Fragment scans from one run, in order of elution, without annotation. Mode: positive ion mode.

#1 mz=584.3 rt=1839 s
peak(299.1, 100)
peak(516.3, 58)
peak(187.1, 43)
peak(509.8, 43)
peak(368.6, 41)
peak(503.8, 41)
peak(271.1, 37)
peak(430.6, 37)
peak(468.8, 37)
peak(487.8, 37)
peak(563.9, 35)
peak(458.2, 34)
peak(165.1, 32)
peak(104.1, 32)
peak(58.5, 31)
peak(274.1, 31)
peak(229.0, 30)
peak(421.3, 30)

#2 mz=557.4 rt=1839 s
peak(557.4, 100)
peak(515.2, 53)
peak(259.1, 43)
peak(385.3, 43)
peak(395.7, 42)
peak(523.3, 42)
peak(184.1, 40)
peak(462.8, 40)
peak(480.7, 39)
peak(494.3, 37)
peak(119.1, 36)
peak(509.7, 34)
peak(169.0, 34)
peak(453.3, 34)
peak(456.9, 34)
peak(498.8, 34)
peak(289.1, 33)
peak(536.3, 33)

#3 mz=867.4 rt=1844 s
peak(453.2, 100)
peak(454.2, 37)
peak(455.2, 18)
peak(847.0, 13)
peak(415.2, 13)
peak(383.6, 12)
peak(285.0, 12)
peak(837.6, 12)
peak(456.2, 12)
peak(541.3, 11)
peak(841.5, 11)
peak(809.1, 11)
peak(453.0, 10)
peak(458.2, 10)
peak(386.2, 10)
peak(863.0, 10)
peak(634.8, 10)
peak(767.7, 10)

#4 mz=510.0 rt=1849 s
peak(491.0, 100)
peak(508.3, 100)
peak(300.1, 97)
peak(448.8, 97)
peak(375.6, 95)
peak(46.2, 93)
peak(450.3, 92)
peak(102.8, 90)
peak(455.3, 90)
peak(468.8, 90)
peak(346.1, 88)
peak(445.8, 88)
peak(507.3, 88)
peak(463.7, 86)
peak(381.6, 85)
peak(449.2, 85)
peak(399.8, 83)
peak(167.0, 81)

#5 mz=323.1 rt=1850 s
peak(323.1, 100)
peak(295.9, 24)
peak(227.1, 21)
peak(235.6, 19)
peak(254.1, 18)
peak(271.0, 18)
peak(133.6, 18)
peak(301.6, 17)
peak(149.5, 17)
peak(236.1, 17)
peak(133.0, 17)
peak(154.0, 17)
peak(163.1, 17)
peak(253.9, 16)
peak(119.1, 15)
peak(261.1, 14)
peak(316.9, 14)
peak(266.6, 14)

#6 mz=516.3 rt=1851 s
peak(516.3, 100)
peak(457.2, 27)
peak(513.3, 26)
peak(184.4, 18)
peak(397.2, 15)
peak(452.9, 15)
peak(516.4, 15)
peak(135.1, 15)
peak(352.5, 15)
peak(374.8, 15)
peak(322.2, 15)
peak(514.3, 15)
peak(279.0, 14)
peak(157.1, 14)
peak(265.1, 14)
peak(454.2, 14)
peak(514.8, 14)
peak(461.2, 13)

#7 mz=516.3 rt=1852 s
peak(514.3, 100)
peak(516.3, 95)
peak(513.3, 42)
peak(104.1, 38)
peak(513.3, 37)
peak(514.3, 37)
peak(428.8, 35)
peak(462.1, 35)
peak(137.1, 35)
peak(226.0, 35)
peak(403.0, 35)
peak(184.1, 34)
peak(410.6, 34)
peak(303.2, 33)
peak(331.2, 32)
peak(478.3, 32)
peak(490.8, 32)
peak(156.8, 31)

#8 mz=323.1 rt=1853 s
peak(323.1, 100)
peak(299.9, 35)
peak(136.9, 30)
peak(290.9, 27)
peak(311.0, 23)
peak(321.1, 22)
peak(261.8, 21)
peak(213.9, 20)
peak(269.9, 20)
peak(281.9, 20)
peak(272.9, 19)
peak(256.9, 19)
peak(275.1, 19)
peak(255.1, 18)
peak(138.5, 18)
peak(140.0, 18)
peak(105.1, 17)
peak(238.0, 17)

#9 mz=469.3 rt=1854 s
peak(469.3, 100)
peak(469.3, 93)
peak(426.5, 50)
peak(388.0, 45)
peak(357.3, 44)
peak(342.2, 43)
peak(467.8, 43)
peak(171.1, 41)
peak(392.1, 41)
peak(341.2, 39)
peak(119.1, 38)
peak(318.9, 36)
peak(469.0, 36)
peak(299.0, 36)
peak(391.6, 36)
peak(421.9, 36)
peak(288.0, 35)
peak(430.9, 35)

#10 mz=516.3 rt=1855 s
peak(513.3, 100)
peak(516.3, 86)
peak(513.3, 84)
peak(215.1, 63)
peak(303.2, 55)
peak(166.6, 54)
peak(475.7, 50)
peak(147.0, 50)
peak(406.3, 50)
peak(193.0, 49)
peak(211.1, 48)
peak(457.2, 47)
peak(378.1, 46)
peak(356.9, 44)
peak(516.2, 44)
peak(214.9, 43)
peak(513.4, 43)
peak(173.1, 42)

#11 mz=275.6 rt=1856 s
peak(275.6, 100)
peak(166.5, 74)
peak(129.5, 71)
peak(218.9, 71)
peak(135.1, 69)
peak(267.6, 67)
peak(177.5, 64)
peak(227.5, 62)
peak(233.1, 61)
peak(234.4, 61)
peak(120.0, 60)
peak(216.9, 60)
peak(160.0, 59)
peak(267.1, 59)
peak(156.0, 57)
peak(266.6, 57)
peak(255.0, 56)
peak(70.3, 54)

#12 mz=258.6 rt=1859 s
peak(136.9, 100)
peak(211.0, 82)
peak(217.2, 66)
peak(238.1, 57)
peak(258.2, 56)
peak(224.0, 55)
peak(83.7, 54)
peak(198.9, 51)
peak(258.6, 47)
peak(217.9, 44)
peak(256.6, 44)
peak(229.0, 44)
peak(214.9, 43)
peak(155.0, 42)
peak(259.0, 41)
peak(49.4, 38)
peak(138.9, 38)
peak(163.0, 38)

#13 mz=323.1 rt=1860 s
peak(323.1, 100)
peak(267.6, 33)
peak(140.9, 31)
peak(285.3, 30)
peak(192.9, 25)
peak(270.6, 25)
peak(287.1, 25)
peak(237.4, 23)
peak(300.9, 23)
peak(158.0, 22)
peak(223.1, 22)
peak(269.9, 21)
peak(310.6, 21)
peak(225.1, 20)
peak(229.0, 20)
peak(234.9, 20)
peak(263.1, 20)
peak(279.9, 20)

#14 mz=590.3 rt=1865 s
peak(590.3, 100)
peak(147.0, 34)
peak(147.0, 33)
peak(590.4, 30)
peak(393.2, 29)
peak(270.6, 28)
peak(413.3, 27)
peak(527.1, 27)
peak(67.1, 27)
peak(346.2, 27)
peak(422.6, 26)
peak(196.1, 25)
peak(316.1, 25)
peak(333.6, 25)
peak(282.6, 25)
peak(300.1, 24)
peak(516.2, 24)
peak(393.2, 24)

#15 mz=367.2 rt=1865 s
peak(321.6, 100)
peak(301.6, 50)
peak(307.6, 40)
peak(324.7, 40)
peak(280.1, 39)
peak(330.6, 35)
peak(262.1, 34)
peak(298.9, 34)
peak(246.9, 33)
peak(311.1, 33)
peak(322.1, 32)
peak(342.1, 32)
peak(247.1, 31)
peak(340.6, 31)
peak(343.3, 30)
peak(325.1, 29)
peak(192.1, 29)
peak(319.2, 29)

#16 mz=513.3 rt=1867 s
peak(513.3, 100)
peak(279.6, 45)
peak(135.1, 44)
peak(380.3, 40)
peak(416.1, 37)
peak(211.0, 36)
peak(445.4, 36)
peak(468.8, 36)
peak(462.3, 36)
peak(126.3, 35)
peak(171.1, 34)
peak(443.2, 34)
peak(198.0, 33)
peak(204.1, 33)
peak(247.2, 33)
peak(325.3, 32)
peak(455.2, 32)
peak(490.3, 32)

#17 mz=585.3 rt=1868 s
peak(299.1, 100)
peak(300.1, 47)
peak(479.2, 43)
peak(540.2, 43)
peak(343.2, 34)
peak(497.2, 21)
peak(497.2, 19)
peak(390.1, 17)
peak(367.2, 16)
peak(522.2, 16)
peak(500.2, 16)
peak(317.9, 16)
peak(582.3, 16)
peak(173.1, 15)
peak(461.7, 15)
peak(187.2, 14)
peak(457.3, 14)
peak(533.8, 14)

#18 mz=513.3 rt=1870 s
peak(513.3, 100)
peak(303.1, 49)
peak(182.0, 36)
peak(291.6, 35)
peak(157.5, 35)
peak(259.6, 35)
peak(303.7, 35)
peak(223.0, 34)
peak(406.8, 33)
peak(394.0, 33)
peak(500.3, 33)
peak(280.2, 32)
peak(438.2, 32)
peak(497.2, 29)
peak(259.1, 28)
peak(482.4, 28)
peak(333.1, 28)
peak(298.9, 27)

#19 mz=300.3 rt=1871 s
peak(300.3, 100)
peak(101.0, 66)
peak(240.1, 63)
peak(283.2, 61)
peak(280.2, 45)
peak(231.6, 37)
peak(260.6, 37)
peak(282.1, 36)
peak(279.6, 35)
peak(123.1, 34)
peak(224.9, 34)
peak(276.2, 34)
peak(118.9, 32)
peak(167.1, 32)
peak(127.9, 31)
peak(129.5, 31)
peak(197.1, 31)
peak(212.1, 31)

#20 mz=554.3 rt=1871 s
peak(184.1, 100)
peak(520.3, 39)
peak(542.3, 35)
peak(351.1, 32)
peak(462.3, 30)
peak(495.1, 29)
peak(530.3, 29)
peak(554.3, 27)
peak(243.0, 26)
peak(391.6, 26)
peak(516.3, 26)
peak(497.2, 25)
peak(522.2, 25)
peak(193.0, 25)
peak(349.1, 23)
peak(68.4, 23)
peak(175.9, 23)
peak(532.2, 23)

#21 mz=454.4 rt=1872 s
peak(454.4, 100)
peak(260.0, 35)
peak(179.7, 31)
peak(303.7, 30)
peak(105.1, 28)
peak(418.5, 27)
peak(249.6, 26)
peak(432.9, 26)
peak(95.1, 25)
peak(452.8, 24)
peak(358.6, 23)
peak(396.3, 23)
peak(404.5, 23)
peak(369.9, 22)
peak(379.5, 22)
peak(304.1, 21)
peak(328.5, 21)
peak(312.3, 21)

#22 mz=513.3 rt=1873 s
peak(513.3, 100)
peak(303.1, 54)
peak(305.2, 50)
peak(497.2, 46)
peak(345.0, 42)
peak(480.3, 40)
peak(511.2, 39)
peak(300.9, 38)
peak(104.1, 37)
peak(494.8, 37)
peak(263.9, 37)
peak(480.8, 35)
peak(361.3, 34)
peak(482.4, 34)
peak(184.1, 33)
peak(480.2, 33)
peak(259.1, 32)
peak(435.0, 32)

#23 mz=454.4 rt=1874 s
peak(454.4, 100)
peak(292.2, 42)
peak(125.0, 36)
peak(407.8, 36)
peak(431.3, 35)
peak(367.2, 32)
peak(421.8, 30)
peak(362.3, 29)
peak(163.3, 28)
peak(313.2, 28)
peak(388.9, 28)
peak(225.0, 28)
peak(415.3, 27)
peak(161.1, 26)
peak(291.7, 26)
peak(347.6, 26)
peak(371.0, 26)
peak(191.2, 26)

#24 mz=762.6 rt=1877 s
peak(184.1, 100)
peak(762.6, 62)
peak(304.1, 48)
peak(640.1, 43)
peak(664.9, 43)
peak(128.3, 40)
peak(714.7, 38)
peak(147.0, 37)
peak(105.1, 35)
peak(588.2, 34)
peak(395.3, 32)
peak(676.5, 30)
peak(342.3, 29)
peak(615.2, 28)
peak(678.2, 28)
peak(391.2, 26)
peak(609.1, 26)
peak(615.2, 26)

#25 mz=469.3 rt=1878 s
peak(469.3, 100)
peak(259.1, 81)
peak(217.1, 33)
peak(260.1, 31)
peak(108.7, 24)
peak(462.2, 23)
peak(467.4, 23)
peak(215.1, 23)
peak(397.8, 22)
peak(399.9, 22)
peak(302.9, 21)
peak(104.1, 21)
peak(424.8, 20)
peak(201.1, 19)
peak(261.1, 19)
peak(271.1, 19)
peak(331.2, 18)
peak(398.7, 18)

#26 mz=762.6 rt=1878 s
peak(184.1, 100)
peak(762.6, 56)
peak(239.0, 54)
peak(299.6, 52)
peak(183.6, 50)
peak(493.1, 50)
peak(658.3, 50)
peak(129.8, 47)
peak(383.3, 47)
peak(410.7, 41)
peak(475.2, 41)
peak(603.5, 40)
peak(740.6, 38)
peak(341.3, 38)
peak(713.0, 37)
peak(361.3, 36)
peak(483.3, 36)
peak(304.1, 35)

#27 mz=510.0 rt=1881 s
peak(438.1, 100)
peak(171.5, 92)
peak(461.3, 90)
peak(387.3, 89)
peak(305.2, 84)
peak(269.2, 82)
peak(406.2, 82)
peak(271.1, 80)
peak(507.3, 80)
peak(303.1, 77)
peak(438.2, 77)
peak(510.3, 77)
peak(386.9, 75)
peak(295.6, 72)
peak(463.8, 72)
peak(413.3, 71)
peak(417.8, 71)
peak(426.5, 71)

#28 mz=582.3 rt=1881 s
peak(299.1, 100)
peak(286.1, 56)
peak(580.4, 48)
peak(300.1, 37)
peak(361.2, 30)
peak(291.7, 29)
peak(99.6, 28)
peak(546.7, 28)
peak(579.4, 28)
peak(130.1, 27)
peak(164.0, 27)
peak(206.1, 26)
peak(331.5, 26)
peak(479.2, 25)
peak(540.2, 25)
peak(150.0, 23)
peak(284.1, 23)
peak(580.3, 23)

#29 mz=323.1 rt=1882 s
peak(323.1, 100)
peak(298.9, 78)
peak(320.7, 53)
peak(291.6, 52)
peak(251.1, 50)
peak(166.5, 47)
peak(273.1, 46)
peak(292.2, 46)
peak(157.5, 44)
peak(285.0, 44)
peak(292.6, 43)
peak(291.7, 42)
peak(298.4, 42)
peak(314.3, 42)
peak(166.1, 39)
peak(207.2, 38)
peak(292.9, 38)
peak(248.1, 37)

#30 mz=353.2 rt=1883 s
peak(353.2, 100)
peak(331.3, 99)
peak(333.6, 52)
peak(333.0, 50)
peak(283.1, 48)
peak(237.1, 45)
peak(258.6, 44)
peak(225.5, 42)
peak(291.9, 42)
peak(302.1, 41)
peak(343.4, 41)
peak(351.1, 41)
peak(107.3, 40)
peak(310.1, 40)
peak(311.7, 40)
peak(331.8, 40)
peak(338.6, 37)
peak(267.3, 36)

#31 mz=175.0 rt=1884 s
peak(157.0, 100)
peak(134.0, 53)
peak(175.0, 48)
peak(175.0, 48)
peak(107.5, 47)
peak(147.0, 47)
peak(158.0, 44)
peak(173.1, 41)
peak(137.4, 38)
peak(107.0, 37)
peak(148.1, 37)
peak(139.0, 35)
peak(173.1, 35)
peak(132.9, 34)
peak(155.9, 34)
peak(138.9, 33)
peak(155.0, 33)
peak(132.0, 32)

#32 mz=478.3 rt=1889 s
peak(337.3, 100)
peak(478.3, 95)
peak(478.3, 69)
peak(306.3, 60)
peak(239.2, 47)
peak(419.7, 45)
peak(338.3, 44)
peak(168.0, 43)
peak(251.1, 40)
peak(396.6, 40)
peak(456.2, 40)
peak(99.0, 40)
peak(404.6, 40)
peak(278.9, 37)
peak(341.2, 37)
peak(153.0, 36)
peak(245.2, 36)
peak(279.2, 36)

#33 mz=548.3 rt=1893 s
peak(548.3, 100)
peak(195.0, 45)
peak(527.0, 34)
peak(57.4, 33)
peak(162.0, 33)
peak(52.1, 30)
peak(404.9, 29)
peak(439.0, 29)
peak(481.3, 29)
peak(487.2, 29)
peak(505.2, 29)
peak(101.2, 28)
peak(235.4, 27)
peak(415.7, 27)
peak(506.2, 27)
peak(516.8, 27)
peak(526.0, 27)
peak(133.1, 25)

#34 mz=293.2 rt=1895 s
peak(293.2, 100)
peak(241.0, 35)
peak(222.0, 34)
peak(153.0, 33)
peak(138.9, 29)
peak(291.7, 29)
peak(270.4, 28)
peak(200.0, 24)
peak(203.9, 24)
peak(131.0, 22)
peak(266.9, 22)
peak(224.0, 20)
peak(292.9, 20)
peak(191.0, 19)
peak(194.9, 19)
peak(291.2, 19)
peak(217.9, 19)
peak(293.1, 18)

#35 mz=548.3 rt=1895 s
peak(548.3, 100)
peak(505.2, 37)
peak(548.5, 32)
peak(400.2, 27)
peak(520.3, 27)
peak(228.7, 26)
peak(498.8, 25)
peak(546.2, 25)
peak(537.0, 24)
peak(472.0, 21)
peak(133.1, 21)
peak(415.7, 21)
peak(518.3, 20)
peak(166.1, 19)
peak(117.1, 19)
peak(507.5, 19)
peak(518.7, 19)
peak(236.2, 18)

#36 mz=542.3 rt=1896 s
peak(498.5, 100)
peak(542.3, 78)
peak(184.1, 57)
peak(104.1, 39)
peak(483.3, 32)
peak(507.5, 32)
peak(511.0, 28)
peak(488.2, 27)
peak(169.1, 25)
peak(407.2, 24)
peak(505.9, 24)
peak(123.1, 23)
peak(486.2, 23)
peak(513.8, 23)
peak(480.5, 23)
peak(487.7, 23)
peak(523.3, 23)
peak(442.5, 23)

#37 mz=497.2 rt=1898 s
peak(457.2, 100)
peak(361.3, 96)
peak(185.1, 89)
peak(439.2, 73)
peak(406.9, 70)
peak(151.1, 67)
peak(401.1, 64)
peak(424.2, 63)
peak(415.1, 61)
peak(497.2, 61)
peak(203.2, 58)
peak(270.1, 58)
peak(328.4, 58)
peak(497.4, 58)
peak(484.3, 57)
peak(388.6, 56)
peak(326.3, 55)
peak(412.1, 55)

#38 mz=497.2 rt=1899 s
peak(457.2, 100)
peak(337.3, 79)
peak(361.3, 76)
peak(376.9, 61)
peak(402.1, 57)
peak(456.8, 53)
peak(189.2, 52)
peak(448.5, 52)
peak(271.1, 50)
peak(385.8, 50)
peak(456.7, 50)
peak(381.3, 49)
peak(283.2, 47)
peak(447.7, 46)
peak(479.3, 46)
peak(497.2, 46)
peak(184.1, 45)
peak(195.0, 45)

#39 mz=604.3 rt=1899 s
peak(604.3, 100)
peak(485.7, 83)
peak(310.9, 75)
peak(184.1, 71)
peak(532.3, 69)
peak(580.2, 69)
peak(339.3, 68)
peak(378.2, 67)
peak(563.7, 67)
peak(503.3, 65)
peak(602.3, 65)
peak(557.3, 64)
peak(367.1, 63)
peak(265.0, 61)
peak(437.8, 61)
peak(582.8, 60)
peak(338.2, 59)
peak(368.2, 59)

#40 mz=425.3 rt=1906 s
peak(425.3, 100)
peak(329.2, 14)
peak(215.1, 13)
peak(215.1, 12)
peak(157.5, 12)
peak(263.5, 12)
peak(337.1, 12)
peak(203.2, 11)
peak(244.2, 11)
peak(175.1, 11)
peak(73.4, 10)
peak(260.9, 10)
peak(365.9, 10)
peak(303.0, 10)
peak(191.3, 10)
peak(385.2, 10)
peak(239.1, 10)
peak(369.0, 10)

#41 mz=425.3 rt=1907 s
peak(425.3, 100)
peak(317.2, 30)
peak(425.3, 21)
peak(184.1, 20)
peak(372.2, 20)
peak(301.7, 19)
peak(405.5, 18)
peak(239.0, 17)
peak(247.1, 17)
peak(260.0, 17)
peak(313.2, 17)
peak(136.9, 16)
peak(181.0, 16)
peak(325.2, 16)
peak(412.4, 16)
peak(420.8, 16)
peak(338.9, 16)
peak(358.9, 16)

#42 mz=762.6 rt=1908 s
peak(184.1, 100)
peak(762.6, 62)
peak(485.2, 58)
peak(718.3, 52)
peak(145.1, 48)
peak(596.8, 42)
peak(133.0, 41)
peak(142.6, 41)
peak(566.3, 40)
peak(264.0, 37)
peak(565.8, 37)
peak(760.6, 37)
peak(113.4, 35)
peak(339.1, 35)
peak(355.3, 35)
peak(427.2, 35)
peak(609.1, 35)
peak(672.8, 34)

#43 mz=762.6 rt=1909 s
peak(184.1, 100)
peak(762.6, 51)
peak(99.6, 34)
peak(734.8, 26)
peak(186.1, 24)
peak(167.1, 23)
peak(55.6, 23)
peak(542.3, 22)
peak(644.9, 22)
peak(653.8, 21)
peak(251.2, 20)
peak(485.2, 20)
peak(185.1, 20)
peak(554.2, 20)
peak(575.5, 20)
peak(520.3, 19)
peak(696.6, 19)
peak(121.0, 17)

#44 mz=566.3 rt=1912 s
peak(184.1, 100)
peak(485.2, 61)
peak(232.0, 58)
peak(104.1, 55)
peak(566.3, 52)
peak(437.0, 50)
peak(544.0, 50)
peak(563.3, 50)
peak(507.3, 49)
peak(147.0, 44)
peak(563.8, 44)
peak(204.2, 41)
peak(175.1, 40)
peak(300.1, 40)
peak(436.6, 40)
peak(423.2, 39)
peak(110.2, 39)
peak(409.8, 39)

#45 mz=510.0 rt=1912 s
peak(510.3, 100)
peak(184.1, 83)
peak(507.3, 45)
peak(507.8, 45)
peak(221.1, 44)
peak(263.2, 41)
peak(265.3, 40)
peak(301.0, 40)
peak(364.5, 39)
peak(137.1, 38)
peak(310.9, 37)
peak(482.8, 37)
peak(510.3, 37)
peak(312.1, 36)
peak(508.3, 36)
peak(427.7, 35)
peak(185.1, 34)
peak(480.3, 34)

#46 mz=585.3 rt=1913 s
peak(299.1, 100)
peak(557.8, 27)
peak(101.1, 26)
peak(436.2, 26)
peak(473.7, 26)
peak(314.3, 25)
peak(532.3, 25)
peak(104.1, 25)
peak(300.1, 25)
peak(437.3, 24)
peak(245.2, 24)
peak(429.2, 24)
peak(562.8, 24)
peak(169.8, 23)
peak(220.0, 23)
peak(240.1, 23)
peak(257.1, 22)
peak(445.9, 22)

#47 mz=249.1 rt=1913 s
peak(203.1, 100)
peak(212.1, 75)
peak(249.1, 55)
peak(91.0, 50)
peak(111.0, 46)
peak(214.6, 45)
peak(173.9, 44)
peak(203.2, 41)
peak(249.0, 41)
peak(221.2, 40)
peak(239.1, 39)
peak(101.0, 39)
peak(223.6, 39)
peak(247.1, 38)
peak(185.4, 35)
peak(247.1, 34)
peak(127.0, 33)
peak(192.0, 33)

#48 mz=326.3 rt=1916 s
peak(326.3, 100)
peak(45.6, 51)
peak(109.1, 50)
peak(288.4, 50)
peak(290.1, 50)
peak(251.9, 48)
peak(279.7, 45)
peak(303.6, 45)
peak(317.3, 45)
peak(69.5, 43)
peak(275.2, 42)
peak(222.9, 42)
peak(295.1, 42)
peak(184.1, 41)
peak(278.4, 41)
peak(121.0, 40)
peak(310.1, 38)
peak(123.1, 37)

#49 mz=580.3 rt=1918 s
peak(580.3, 100)
peak(178.5, 97)
peak(445.0, 92)
peak(157.1, 85)
peak(162.0, 85)
peak(299.1, 85)
peak(322.9, 85)
peak(528.8, 81)
peak(109.1, 80)
peak(457.8, 78)
peak(148.0, 76)
peak(574.9, 76)
peak(75.2, 75)
peak(255.2, 71)
peak(568.5, 71)
peak(291.6, 69)
peak(421.8, 69)
peak(520.3, 68)

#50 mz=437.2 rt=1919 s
peak(437.2, 100)
peak(343.1, 49)
peak(280.7, 42)
peak(417.6, 42)
peak(382.9, 39)
peak(414.2, 38)
peak(169.1, 37)
peak(437.2, 35)
peak(382.1, 35)
peak(307.2, 34)
peak(329.8, 33)
peak(218.4, 32)
peak(321.2, 32)
peak(146.4, 31)
peak(264.9, 31)
peak(289.2, 31)
peak(412.6, 30)
peak(424.0, 30)

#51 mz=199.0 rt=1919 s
peak(149.0, 100)
peak(151.0, 57)
peak(182.0, 43)
peak(140.0, 41)
peak(184.1, 39)
peak(66.9, 38)
peak(175.0, 38)
peak(128.6, 36)
peak(183.1, 36)
peak(156.0, 35)
peak(185.0, 35)
peak(126.0, 34)
peak(161.0, 34)
peak(178.0, 34)
peak(186.1, 34)
peak(199.0, 34)
peak(166.0, 33)
peak(199.0, 33)

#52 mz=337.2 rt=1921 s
peak(337.2, 100)
peak(259.9, 48)
peak(288.0, 46)
peak(220.1, 40)
peak(119.1, 39)
peak(300.6, 38)
peak(232.4, 36)
peak(258.9, 35)
peak(260.9, 35)
peak(268.1, 35)
peak(254.9, 33)
peak(192.5, 33)
peak(331.2, 33)
peak(273.1, 32)
peak(313.2, 31)
peak(256.2, 30)
peak(327.7, 30)
peak(335.2, 30)

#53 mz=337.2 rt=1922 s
peak(337.2, 100)
peak(147.0, 37)
peak(257.4, 36)
peak(269.9, 35)
peak(70.4, 31)
peak(158.9, 30)
peak(288.9, 28)
peak(308.6, 28)
peak(321.4, 28)
peak(310.9, 27)
peak(335.2, 26)
peak(173.5, 25)
peak(188.5, 25)
peak(337.2, 25)
peak(301.2, 25)
peak(222.0, 24)
peak(224.9, 24)
peak(317.1, 24)

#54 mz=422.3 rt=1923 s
peak(341.2, 100)
peak(422.3, 93)
peak(199.0, 80)
peak(391.7, 77)
peak(400.9, 77)
peak(179.1, 76)
peak(288.7, 76)
peak(400.8, 71)
peak(366.9, 70)
peak(405.8, 67)
peak(402.2, 66)
peak(422.3, 66)
peak(327.6, 64)
peak(342.8, 64)
peak(344.7, 64)
peak(329.2, 63)
peak(415.1, 63)
peak(190.1, 61)

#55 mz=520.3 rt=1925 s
peak(520.3, 100)
peak(507.5, 91)
peak(489.5, 59)
peak(516.5, 52)
peak(499.1, 49)
peak(226.6, 48)
peak(518.4, 48)
peak(499.0, 46)
peak(107.1, 41)
peak(65.3, 40)
peak(229.2, 40)
peak(499.5, 40)
peak(468.3, 39)
peak(425.2, 38)
peak(433.3, 38)
peak(434.2, 38)
peak(457.7, 38)
peak(480.5, 38)

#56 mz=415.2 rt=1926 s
peak(119.1, 100)
peak(339.2, 40)
peak(277.6, 33)
peak(364.5, 31)
peak(368.0, 27)
peak(311.9, 26)
peak(290.7, 25)
peak(220.1, 23)
peak(265.6, 23)
peak(74.3, 23)
peak(198.1, 22)
peak(341.6, 22)
peak(134.1, 22)
peak(321.2, 22)
peak(269.7, 21)
peak(327.1, 21)
peak(224.0, 20)
peak(371.3, 20)

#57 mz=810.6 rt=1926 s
peak(184.1, 100)
peak(147.0, 53)
peak(606.6, 37)
peak(736.9, 36)
peak(529.2, 30)
peak(794.7, 30)
peak(796.7, 29)
peak(625.7, 29)
peak(719.7, 29)
peak(736.7, 29)
peak(487.2, 27)
peak(264.3, 26)
peak(627.6, 26)
peak(702.7, 26)
peak(400.3, 25)
peak(737.0, 24)
peak(810.5, 24)
peak(751.5, 24)

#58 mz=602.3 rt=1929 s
peak(602.3, 100)
peak(542.3, 82)
peak(602.3, 63)
peak(599.4, 45)
peak(184.1, 44)
peak(136.8, 40)
peak(577.3, 40)
peak(484.3, 39)
peak(438.6, 37)
peak(546.8, 37)
peak(457.3, 36)
peak(461.0, 35)
peak(424.8, 34)
peak(472.2, 34)
peak(600.3, 34)
peak(186.1, 33)
peak(480.2, 33)
peak(502.2, 33)

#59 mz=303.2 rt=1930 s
peak(303.2, 100)
peak(240.1, 66)
peak(285.2, 58)
peak(277.9, 46)
peak(203.7, 43)
peak(267.6, 42)
peak(283.0, 42)
peak(262.1, 41)
peak(178.1, 40)
peak(167.0, 39)
peak(58.2, 37)
peak(295.6, 37)
peak(281.2, 36)
peak(66.5, 35)
peak(258.0, 35)
peak(88.3, 34)
peak(262.0, 34)
peak(55.4, 34)

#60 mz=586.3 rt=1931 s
peak(299.1, 100)
peak(300.1, 33)
peak(416.2, 33)
peak(534.3, 31)
peak(72.5, 30)
peak(496.8, 29)
peak(300.2, 28)
peak(521.7, 27)
peak(257.2, 26)
peak(551.8, 26)
peak(528.4, 24)
peak(586.5, 24)
peak(452.2, 23)
peak(533.3, 22)
peak(574.3, 22)
peak(390.7, 22)
peak(521.0, 21)
peak(182.1, 19)

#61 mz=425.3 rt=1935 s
peak(425.3, 100)
peak(373.9, 51)
peak(358.9, 48)
peak(403.2, 47)
peak(358.2, 45)
peak(383.6, 44)
peak(395.4, 44)
peak(345.3, 42)
peak(225.1, 40)
peak(385.7, 40)
peak(355.1, 38)
peak(370.1, 38)
peak(313.2, 36)
peak(368.1, 36)
peak(324.2, 35)
peak(365.4, 35)
peak(392.3, 35)
peak(402.8, 35)

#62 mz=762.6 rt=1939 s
peak(184.1, 100)
peak(762.6, 57)
peak(402.9, 29)
peak(574.8, 27)
peak(513.3, 27)
peak(477.9, 26)
peak(575.8, 24)
peak(700.2, 24)
peak(446.3, 23)
peak(159.1, 22)
peak(580.7, 22)
peak(717.7, 22)
peak(702.8, 22)
peak(148.9, 21)
peak(760.6, 20)
peak(759.3, 19)
peak(461.3, 18)
peak(593.1, 18)

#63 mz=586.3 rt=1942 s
peak(299.1, 100)
peak(300.1, 18)
peak(313.3, 18)
peak(158.1, 15)
peak(532.3, 14)
peak(313.3, 13)
peak(242.9, 12)
peak(271.1, 12)
peak(397.3, 11)
peak(586.4, 11)
peak(583.3, 10)
peak(584.4, 10)
peak(235.3, 10)
peak(344.1, 10)
peak(492.8, 10)
peak(198.1, 10)
peak(314.3, 10)
peak(184.1, 9)

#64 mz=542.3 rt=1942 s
peak(498.5, 100)
peak(507.5, 98)
peak(510.0, 90)
peak(542.2, 54)
peak(451.5, 47)
peak(522.3, 42)
peak(508.0, 42)
peak(151.2, 41)
peak(479.7, 41)
peak(104.1, 40)
peak(540.3, 39)
peak(368.9, 38)
peak(480.3, 38)
peak(489.5, 36)
peak(410.3, 35)
peak(480.5, 35)
peak(508.5, 35)
peak(441.4, 34)

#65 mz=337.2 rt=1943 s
peak(337.2, 100)
peak(243.9, 37)
peak(209.1, 36)
peak(246.6, 36)
peak(161.1, 34)
peak(223.1, 34)
peak(125.1, 34)
peak(275.9, 34)
peak(286.2, 34)
peak(313.2, 32)
peak(197.1, 30)
peak(269.9, 29)
peak(194.1, 28)
peak(256.0, 27)
peak(277.6, 27)
peak(335.2, 27)
peak(76.6, 25)
peak(280.1, 25)

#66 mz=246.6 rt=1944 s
peak(203.1, 100)
peak(212.1, 79)
peak(221.2, 42)
peak(236.1, 38)
peak(185.1, 29)
peak(194.1, 26)
peak(227.1, 26)
peak(212.6, 25)
peak(221.7, 24)
peak(232.7, 23)
peak(224.2, 23)
peak(226.4, 23)
peak(223.9, 22)
peak(194.6, 22)
peak(204.1, 21)
peak(214.6, 21)
peak(212.2, 21)
peak(222.6, 21)

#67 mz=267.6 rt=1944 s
peak(255.6, 100)
peak(169.1, 79)
peak(154.9, 75)
peak(184.1, 74)
peak(267.6, 62)
peak(242.9, 58)
peak(259.7, 51)
peak(250.8, 48)
peak(217.1, 47)
peak(118.9, 46)
peak(203.6, 45)
peak(246.6, 45)
peak(221.2, 44)
peak(211.1, 42)
peak(229.0, 42)
peak(148.5, 41)
peak(232.7, 41)
peak(240.1, 41)

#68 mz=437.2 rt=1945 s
peak(437.2, 100)
peak(350.7, 38)
peak(357.2, 36)
peak(398.9, 36)
peak(166.1, 36)
peak(241.0, 36)
peak(389.2, 36)
peak(273.2, 35)
peak(380.7, 35)
peak(269.5, 34)
peak(348.4, 34)
peak(263.9, 33)
peak(377.3, 32)
peak(70.9, 32)
peak(85.4, 32)
peak(321.5, 32)
peak(382.9, 32)
peak(389.3, 32)

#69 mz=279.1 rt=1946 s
peak(279.1, 100)
peak(184.1, 55)
peak(250.2, 39)
peak(138.5, 37)
peak(140.5, 37)
peak(122.0, 36)
peak(218.9, 36)
peak(267.7, 36)
peak(121.1, 34)
peak(135.1, 34)
peak(168.6, 33)
peak(230.9, 33)
peak(157.5, 32)
peak(163.9, 32)
peak(183.9, 32)
peak(269.9, 32)
peak(105.0, 31)
peak(115.0, 31)

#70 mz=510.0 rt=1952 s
peak(184.1, 100)
peak(496.3, 83)
peak(508.3, 28)
peak(497.3, 25)
peak(498.3, 25)
peak(419.2, 18)
peak(454.8, 17)
peak(507.8, 17)
peak(495.4, 17)
peak(249.6, 16)
peak(344.9, 15)
peak(380.2, 15)
peak(239.2, 15)
peak(505.2, 15)
peak(361.2, 14)
peak(439.2, 14)
peak(507.3, 14)
peak(490.3, 14)

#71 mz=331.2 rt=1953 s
peak(255.6, 100)
peak(229.0, 46)
peak(314.0, 46)
peak(119.0, 45)
peak(329.2, 43)
peak(157.1, 43)
peak(193.0, 42)
peak(251.1, 41)
peak(321.6, 41)
peak(268.6, 40)
peak(276.6, 40)
peak(277.1, 40)
peak(294.6, 40)
peak(229.0, 39)
peak(309.6, 39)
peak(193.9, 39)
peak(291.1, 39)
peak(264.6, 38)

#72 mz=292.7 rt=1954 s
peak(292.7, 100)
peak(253.1, 51)
peak(149.5, 44)
peak(240.1, 43)
peak(254.1, 37)
peak(274.1, 37)
peak(284.1, 37)
peak(255.6, 36)
peak(140.5, 35)
peak(287.6, 35)
peak(138.5, 34)
peak(183.1, 34)
peak(227.0, 34)
peak(276.6, 33)
peak(240.1, 33)
peak(212.9, 31)
peak(109.0, 31)
peak(155.0, 31)

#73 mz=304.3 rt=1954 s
peak(304.3, 100)
peak(304.7, 54)
peak(251.2, 43)
peak(158.1, 40)
peak(257.1, 39)
peak(302.2, 39)
peak(259.9, 38)
peak(193.1, 36)
peak(281.9, 36)
peak(104.1, 35)
peak(145.0, 34)
peak(191.0, 34)
peak(217.1, 34)
peak(117.0, 34)
peak(203.6, 34)
peak(286.9, 34)
peak(184.1, 32)
peak(231.2, 32)

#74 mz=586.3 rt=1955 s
peak(313.3, 100)
peak(299.1, 90)
peak(586.3, 88)
peak(532.3, 74)
peak(122.1, 67)
peak(158.1, 67)
peak(454.3, 51)
peak(314.3, 50)
peak(518.3, 49)
peak(140.1, 48)
peak(176.1, 46)
peak(533.3, 43)
peak(514.3, 35)
peak(55.7, 31)
peak(583.3, 31)
peak(288.4, 30)
peak(518.4, 30)
peak(294.1, 29)

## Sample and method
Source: Mus musculus
Mass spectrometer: maXis
Material: intestine
Title: Autism MIA mouse model 20140808
MassIVE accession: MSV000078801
